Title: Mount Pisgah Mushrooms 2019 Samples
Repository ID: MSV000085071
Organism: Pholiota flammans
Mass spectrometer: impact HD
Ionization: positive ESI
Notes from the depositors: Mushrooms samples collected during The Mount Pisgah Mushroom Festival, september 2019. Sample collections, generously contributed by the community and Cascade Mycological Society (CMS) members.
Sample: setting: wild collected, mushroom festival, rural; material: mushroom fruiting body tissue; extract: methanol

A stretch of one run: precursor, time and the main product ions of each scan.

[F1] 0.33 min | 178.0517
59.008;3 | 72.015;3 | 74.030;6 | 82.000;99 | 82.985;10 | 83.004;3 | 85.000;9 | 87.016;3 |
100.013;100 | 101.015;3 | 102.064;3 | 104.008;9 | 109.998;5 | 114.029;7 | 115.014;24 | 117.031;4 |
118.024;4 | 128.010;9 | 132.041;4 | 142.027;4 | 143.010;3 | 146.023;9

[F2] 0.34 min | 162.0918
58.035;1 | 60.049;4 | 65.006;1 | 82.037;2 | 84.016;9 | 85.000;52 | 86.003;3 | 98.033;6 |
102.065;100 | 103.013;70 | 103.068;9 | 104.015;3 | 116.048;1 | 160.111;1 | 162.092;91

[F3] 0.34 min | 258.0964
71.043;1 | 80.020;1 | 84.052;1 | 85.000;1 | 86.068;11 | 98.957;6 | 104.081;30 | 105.085;1 |
124.015;100 | 124.976;44 | 125.018;7 | 126.043;1 | 130.026;1 | 166.043;6 | 184.054;26 | 185.057;1 |
258.095;2

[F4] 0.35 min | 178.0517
74.031;5 | 82.000;100 | 82.983;11 | 83.005;6 | 84.051;9 | 86.032;5 | 98.033;5 | 99.016;4 |
100.012;67 | 104.008;5 | 104.022;7 | 110.000;5 | 114.030;9 | 115.012;11 | 117.028;4 | 128.011;8 |
131.036;8 | 132.042;9 | 134.981;4 | 146.024;9 | 149.050;6 | 160.022;6

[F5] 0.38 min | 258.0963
70.034;2 | 84.016;17 | 84.052;16 | 85.000;3 | 86.068;30 | 98.957;7 | 101.045;2 | 104.080;29 |
105.084;2 | 112.025;3 | 115.062;3 | 116.045;13 | 124.015;100 | 124.976;42 | 125.019;7 | 130.026;57 |
131.029;2 | 147.054;20 | 166.044;6 | 184.055;23 | 187.091;3 | 258.096;3

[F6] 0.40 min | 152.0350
79.995;2 | 82.012;3 | 92.981;3 | 107.009;4 | 109.027;1 | 110.009;36 | 111.012;2 | 123.030;2 |
128.020;5 | 129.024;1 | 134.022;6 | 135.007;100 | 136.010;6 | 152.036;23

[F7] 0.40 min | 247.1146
69.038;4 | 70.034;9 | 72.050;26 | 84.016;45 | 84.052;8 | 85.000;31 | 86.068;100 | 87.070;6 |
95.983;4 | 102.028;9 | 112.024;5 | 113.009;17 | 116.045;12 | 118.062;11 | 128.048;4 | 132.079;5 |
133.036;4 | 138.067;8 | 140.049;6 | 144.080;22 | 155.095;4 | 183.094;33

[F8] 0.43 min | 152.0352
79.996;3 | 92.980;3 | 98.008;3 | 107.009;6 | 109.025;5 | 110.009;45 | 128.021;9 | 134.022;9 |
135.007;100 | 136.011;11 | 152.035;36

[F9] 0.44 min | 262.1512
84.016;3 | 84.052;2 | 85.000;100 | 86.003;3 | 86.068;11 | 101.033;2 | 102.028;1 | 103.013;5 |
129.055;1 | 130.026;4 | 144.079;16 | 145.028;10 | 148.039;3 | 159.045;5 | 162.091;2 | 185.062;3 |
203.074;5 | 204.106;2 | 262.152;28

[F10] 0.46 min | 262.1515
84.015;2 | 84.052;3 | 85.000;100 | 86.004;4 | 86.068;5 | 101.033;2 | 103.012;8 | 129.054;1 |
130.027;1 | 144.079;16 | 145.027;4 | 145.082;1 | 148.037;1 | 159.044;4 | 162.091;1 | 185.062;2 |
203.074;4 | 262.152;20

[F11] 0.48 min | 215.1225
70.034;37 | 72.050;44 | 82.950;1 | 84.016;2 | 84.930;3 | 85.001;4 | 86.066;2 | 99.017;1 |
103.024;1 | 116.046;100 | 117.048;5 | 118.055;1 | 120.019;2 | 125.048;1 | 127.010;1 | 129.054;2 |
155.052;1 | 165.058;1 | 170.099;1 | 172.993;1 | 215.123;2

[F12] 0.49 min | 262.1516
84.016;2 | 84.052;3 | 85.000;100 | 86.003;2 | 86.068;5 | 101.032;2 | 103.013;9 | 129.055;2 |
130.027;3 | 144.080;19 | 145.027;4 | 159.044;6 | 162.092;2 | 185.061;3 | 203.075;6 | 204.104;1 |
262.151;19
